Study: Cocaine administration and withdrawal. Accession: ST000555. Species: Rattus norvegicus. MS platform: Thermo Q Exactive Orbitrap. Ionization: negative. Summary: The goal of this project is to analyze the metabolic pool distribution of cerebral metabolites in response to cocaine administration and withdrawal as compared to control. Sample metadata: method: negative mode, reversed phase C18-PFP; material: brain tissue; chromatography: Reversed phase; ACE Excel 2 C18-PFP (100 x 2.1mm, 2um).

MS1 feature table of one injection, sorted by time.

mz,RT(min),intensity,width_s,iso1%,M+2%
632.2,5.46,4.6e4,4,-,-
727.1,5.46,4.0e4,2,-,-
281.3,5.47,1.1e8,2,18,2
561.9,5.47,3.4e6,2,-,-
498.4,5.47,4.0e5,2,8,-
585.5,5.47,2.7e5,2,60,-
328.0,5.47,2.5e5,2,-,-
267.3,5.47,2.4e5,2,-,-
832.6,5.47,7.1e4,5,-,-
862.6,5.47,6.7e4,5,-,-
480.6,5.47,6.4e4,3,-,-
628.2,5.47,4.2e4,3,-,-
562.9,5.47,2.3e7,2,32,6
613.1,5.47,4.3e5,2,53,-
365.4,5.47,1.6e5,2,30,-
614.5,5.47,1.1e5,3,-,-
819.3,5.47,7.9e4,4,-,-
661.7,5.47,6.8e4,2,-,-
751.7,5.47,5.8e4,1,-,-
684.7,5.47,5.6e4,2,67,-
340.5,5.47,5.3e4,3,-,-
634.1,5.47,4.9e4,2,-,-
311.2,5.47,4.9e4,3,-,-
612.8,5.48,2.0e5,3,-,-
929.4,5.48,8.7e4,3,-,-
888.5,5.48,6.1e4,5,-,-
610.3,5.48,5.4e4,2,-,-
566.9,5.48,5.0e4,4,-,-
551.0,5.48,5.7e5,2,25,-
640.4,5.48,3.4e5,2,-,-
662.6,5.48,6.2e4,3,-,-
603.7,5.48,4.2e4,4,-,-
269.3,5.49,6.5e6,2,17,2
331.3,5.49,4.5e6,2,23,4
293.3,5.49,5.6e4,1,-,-
667.4,5.49,4.8e4,4,-,-
901.3,5.49,4.2e4,7,-,-
646.6,5.50,4.8e5,16,46,-
302.5,5.50,9.8e4,1,-,-
248.2,5.50,1.9e5,2,-,-
319.4,5.51,1.2e5,2,29,-
205.2,5.52,1.1e6,2,17,1
450.3,5.52,3.9e5,2,29,5
878.5,5.52,5.1e4,3,-,-
307.3,5.52,1.5e6,2,21,4
534.0,5.52,4.7e4,2,-,-
339.3,5.52,4.0e4,1,-,-
476.3,5.53,1.5e5,2,19,-
833.6,5.54,9.6e4,7,50,-
357.3,5.54,1.5e5,2,24,-
862.3,5.54,4.8e4,45,-,-
345.3,5.55,2.2e5,54,-,-
295.3,5.56,9.6e5,2,20,3
500.3,5.56,2.6e5,2,38,7
876.3,5.56,7.9e4,7,44,-
476.3,5.58,7.5e5,2,32,5
635.4,5.58,1.2e5,1,-,-
650.6,5.58,6.0e4,2,-,-
416.2,5.58,4.2e4,2,-,-
318.5,5.59,2.0e7,2,20,3
317.7,5.59,5.8e6,2,-,-
316.7,5.59,8.1e5,2,-,-
637.4,5.59,7.8e5,1,29,8
636.5,5.59,5.1e5,1,-,-
364.3,5.59,3.9e5,2,15,-
363.3,5.59,1.4e5,3,-,-
445.4,5.59,1.2e5,40,-,-
559.5,5.59,1.1e5,4,-,-
315.6,5.59,7.1e4,3,-,-
874.5,5.59,4.8e4,4,-,-
692.2,5.59,4.6e4,1,-,-
760.5,5.59,4.4e4,4,-,-
649.7,5.59,4.4e4,6,-,-
334.4,5.59,4.0e4,3,28,-
602.2,5.60,3.0e5,2,38,-
616.0,5.60,1.2e5,2,21,-
601.4,5.60,8.2e4,2,-,-
381.0,5.61,6.0e4,2,20,-
446.5,5.61,5.0e4,4,-,-
672.7,5.61,4.9e4,3,-,-
283.3,5.61,3.4e7,2,17,2
568.0,5.61,5.7e5,2,21,-
566.2,5.61,4.2e5,2,-,-
328.9,5.61,3.7e5,2,33,-
873.6,5.61,5.6e4,40,-,-
930.4,5.61,5.6e4,3,64,-
517.5,5.61,4.6e4,40,-,-
635.5,5.62,7.0e4,2,-,-
714.5,5.64,4.9e4,3,41,-
359.4,5.65,4.8e4,2,34,12
902.3,5.65,4.2e4,6,71,-
309.3,5.66,1.3e6,2,22,4
478.3,5.66,3.5e5,2,29,4
363.2,5.66,1.2e5,2,18,-
275.2,5.66,5.3e4,2,24,-
295.4,5.66,4.6e4,2,31,-
392.8,5.67,4.3e4,3,-,-
297.3,5.68,1.7e5,3,20,-
452.3,5.68,1.4e5,2,22,5
554.1,5.68,1.4e5,2,32,8
